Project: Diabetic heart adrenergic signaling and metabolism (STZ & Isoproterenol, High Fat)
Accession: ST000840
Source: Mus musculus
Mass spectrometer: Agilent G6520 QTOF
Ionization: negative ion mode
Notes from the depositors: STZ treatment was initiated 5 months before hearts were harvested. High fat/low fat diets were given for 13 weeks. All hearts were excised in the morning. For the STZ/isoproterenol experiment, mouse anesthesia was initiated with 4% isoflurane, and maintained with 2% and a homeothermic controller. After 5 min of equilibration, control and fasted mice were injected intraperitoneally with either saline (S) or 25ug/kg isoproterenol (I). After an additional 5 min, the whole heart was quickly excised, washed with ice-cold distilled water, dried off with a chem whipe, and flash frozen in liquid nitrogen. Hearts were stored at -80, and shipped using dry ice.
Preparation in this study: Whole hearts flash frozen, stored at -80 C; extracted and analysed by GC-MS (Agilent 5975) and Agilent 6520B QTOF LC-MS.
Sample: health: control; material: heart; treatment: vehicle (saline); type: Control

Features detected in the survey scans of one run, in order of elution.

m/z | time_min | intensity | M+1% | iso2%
865.545 | 27.63 | 1.3e3 | - | -
557.437 | 27.63 | 1.3e3 | 52 | -
653.073 | 27.63 | 1.0e3 | - | -
871.534 | 27.65 | 9.8e2 | - | -
480.958 | 27.65 | 8.0e2 | - | -
461.735 | 27.66 | 2.2e3 | - | -
311.156 | 27.68 | 1.2e3 | - | -
462.242 | 27.68 | 1.0e3 | - | -
312.895 | 27.68 | 1.0e3 | - | -
210.920 | 27.68 | 9.8e2 | - | -
487.269 | 27.68 | 8.0e2 | - | -
309.267 | 27.70 | 1.6e3 | - | -
773.485 | 27.70 | 1.2e3 | - | -
655.075 | 27.70 | 1.1e3 | - | -
559.453 | 27.71 | 1.8e3 | 37 | -
247.034 | 27.75 | 9.7e2 | - | -
325.172 | 27.76 | 1.3e3 | - | -
846.475 | 27.76 | 8.4e2 | - | -
393.227 | 27.78 | 4.1e3 | 29 | -
260.909 | 27.78 | 8.5e2 | - | -
667.130 | 27.78 | 8.0e2 | - | -
911.535 | 27.85 | 4.3e3 | 57 | -
479.158 | 27.85 | 3.8e3 | 42 | 23
584.338 | 27.85 | 8.3e2 | - | -
325.020 | 27.86 | 1.2e3 | - | -
285.085 | 27.86 | 8.2e2 | - | -
407.263 | 27.88 | 8.7e2 | - | -
660.180 | 27.89 | 1.2e3 | - | -
419.240 | 27.89 | 1.0e3 | - | -
369.224 | 27.94 | 1.1e3 | - | -
791.541 | 27.94 | 9.3e2 | - | -
437.250 | 27.96 | 9.3e2 | - | -
949.490 | 27.98 | 1.4e3 | - | -
480.290 | 27.98 | 9.6e2 | - | -
907.502 | 27.99 | 1.4e3 | - | -
765.495 | 28.01 | 1.4e3 | - | -
913.542 | 28.01 | 1.0e3 | - | -
241.206 | 28.01 | 8.9e2 | - | -
293.165 | 28.03 | 8.4e2 | - | -
973.489 | 28.04 | 9.9e2 | 53 | -
329.273 | 28.04 | 9.4e2 | - | -
312.896 | 28.04 | 8.8e2 | - | -
541.150 | 28.04 | 8.0e2 | - | -
777.522 | 28.06 | 1.2e3 | - | -
943.482 | 28.06 | 9.4e2 | - | -
445.215 | 28.06 | 8.1e2 | - | -
773.128 | 28.08 | 2.8e3 | 58 | -
577.115 | 28.08 | 1.3e3 | - | -
776.129 | 28.08 | 1.1e3 | 55 | -
332.259 | 28.09 | 1.1e3 | - | -
693.948 | 28.09 | 8.9e2 | - | -
210.921 | 28.09 | 8.5e2 | - | -
330.959 | 28.09 | 8.3e2 | - | -
872.475 | 28.09 | 8.2e2 | - | -
623.329 | 28.11 | 1.4e3 | - | -
1112.952 | 28.11 | 1.1e3 | - | -
579.116 | 28.11 | 1.0e3 | 41 | -
926.499 | 28.11 | 8.2e2 | - | -
575.098 | 28.13 | 1.1e3 | - | -
422.216 | 28.13 | 1.0e3 | - | -
860.512 | 28.14 | 8.6e2 | - | -
802.523 | 28.14 | 8.3e2 | - | -
539.124 | 28.16 | 9.2e2 | 49 | -
775.127 | 28.18 | 2.0e3 | - | -
820.545 | 28.18 | 1.0e3 | 38 | -
369.226 | 28.18 | 8.1e2 | - | -
391.273 | 28.19 | 2.3e3 | - | -
247.038 | 28.19 | 8.1e2 | - | -
833.555 | 28.23 | 1.2e3 | - | -
257.911 | 28.23 | 1.2e3 | - | -
972.480 | 28.23 | 1.0e3 | - | -
485.235 | 28.23 | 9.8e2 | - | -
589.151 | 28.24 | 1.6e3 | - | -
749.505 | 28.24 | 1.1e3 | - | -
838.510 | 28.26 | 1.1e3 | - | -
590.151 | 28.26 | 1.0e3 | - | -
553.174 | 28.28 | 1.4e3 | 53 | -
591.147 | 28.28 | 1.0e3 | 56 | -
897.552 | 28.28 | 9.0e2 | - | -
971.473 | 28.29 | 1.5e3 | - | -
325.018 | 28.31 | 1.0e3 | - | -
282.239 | 28.33 | 9.0e2 | - | -
257.914 | 28.34 | 1.1e3 | - | -
1188.713 | 28.34 | 1.1e3 | - | -
681.134 | 28.34 | 9.9e2 | 66 | -
856.483 | 28.36 | 3.7e3 | - | -
926.492 | 28.38 | 1.5e3 | - | -
463.130 | 28.38 | 1.0e3 | 44 | -
462.242 | 28.39 | 1.3e3 | - | -
872.492 | 28.39 | 9.7e2 | - | -
679.133 | 28.39 | 8.8e2 | - | -
422.213 | 28.41 | 8.5e2 | - | -
640.186 | 28.43 | 1.6e3 | - | -
227.188 | 28.43 | 8.1e2 | - | -
925.490 | 28.44 | 2.9e3 | - | -
259.908 | 28.46 | 1.0e3 | - | -
392.277 | 28.46 | 8.9e2 | - | -
857.486 | 28.48 | 2.2e3 | - | -
1186.701 | 28.49 | 2.3e3 | - | -
777.519 | 28.49 | 1.4e3 | - | -
